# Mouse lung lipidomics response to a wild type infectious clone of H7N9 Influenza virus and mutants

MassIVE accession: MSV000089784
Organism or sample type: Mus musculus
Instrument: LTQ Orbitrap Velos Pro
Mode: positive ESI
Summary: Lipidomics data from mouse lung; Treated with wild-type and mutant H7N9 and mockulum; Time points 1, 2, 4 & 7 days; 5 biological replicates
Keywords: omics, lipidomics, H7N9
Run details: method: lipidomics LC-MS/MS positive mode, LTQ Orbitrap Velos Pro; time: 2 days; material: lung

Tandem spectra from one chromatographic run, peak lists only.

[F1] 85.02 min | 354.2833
large (over 50%): 103.0521; 175.0628. medium (10 to 50%): 337.2213. small (up to 10%): 336.4019.

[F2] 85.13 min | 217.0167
large (over 50%): 155.1066; 157.0198; 173.0382; 176.0511; 199.1719. medium (10 to 50%): 111.1410; 158.0247; 159.1221; 161.1437; 175.0825; 183.1640; 185.0237; 189.1592; 200.0069.

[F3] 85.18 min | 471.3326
large (over 50%): 453.4130. medium (10 to 50%): 209.0064; 235.0870; 237.1629; 267.2067; 270.2888; 271.1967; 331.1705; 341.2499; 383.2191; 397.2214; 411.2867; 413.3372; 454.3164.

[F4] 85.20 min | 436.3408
large (over 50%): 391.3057. medium (10 to 50%): 100.1115; 418.4107. small (up to 10%): 323.0609; 324.0742; 324.9688; 337.1613; 376.3683; 378.4029; 390.3718; 392.2226; 400.0904; 417.3602; 419.3465.

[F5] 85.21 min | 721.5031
large (over 50%): 184.0723. medium (10 to 50%): 185.0760. small (up to 10%): 123.0406; 181.0826; 257.2650; 272.0110; 303.0157; 306.9434; 344.2478; 499.9134; 643.3298; 651.5131; 688.2609.

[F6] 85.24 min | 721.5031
large (over 50%): 661.6104; 703.7284. medium (10 to 50%): 183.9700; 533.4165; 547.5360; 578.6587; 597.5531; 623.6102; 633.5419; 647.5018; 663.5853; 676.9500; 702.7266; 704.8107.

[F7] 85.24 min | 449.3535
large (over 50%): 449.3561. small (up to 10%): 95.0855; 109.1006; 136.9099; 149.0220; 150.0262; 207.7782; 281.8795; 331.9467; 387.3204; 391.2416; 413.2971; 420.9825; 431.3116.

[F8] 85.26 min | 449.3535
large (over 50%): 141.0642; 142.1160; 290.1664; 291.1685; 431.3856. medium (10 to 50%): 143.0852; 289.2169; 307.2113; 308.2803; 309.1958; 389.2382; 391.3982; 432.3657; 433.2321.

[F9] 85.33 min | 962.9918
large (over 50%): 945.9005. medium (10 to 50%): 311.2257; 604.4410; 761.6194; 768.9907; 877.8281; 904.8149; 928.0076; 944.8621. small (up to 10%): 837.8566; 901.8702; 903.0703; 903.8392; 928.9752.

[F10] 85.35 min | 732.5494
large (over 50%): 183.9855. medium (10 to 50%): 714.7719; 715.6285. small (up to 10%): 388.4623; 476.4123; 538.0880; 591.6598; 599.5912; 647.7079; 658.4783; 672.5865; 673.5718; 674.5471; 713.9692.

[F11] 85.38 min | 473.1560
large (over 50%): 195.0348. medium (10 to 50%): 103.0751; 116.9673; 237.0819; 417.2177. small (up to 10%): 123.0414; 181.0824; 209.0764; 255.1187; 267.1197; 296.9405; 313.1617; 341.1578; 361.1526.

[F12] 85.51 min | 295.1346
large (over 50%): 237.0465; 277.1739. medium (10 to 50%): 235.0451; 259.2712. small (up to 10%): 123.0148; 149.1625; 151.1040; 177.1147; 179.2085; 207.0725; 239.2059; 249.1642; 253.1036; 267.2473.
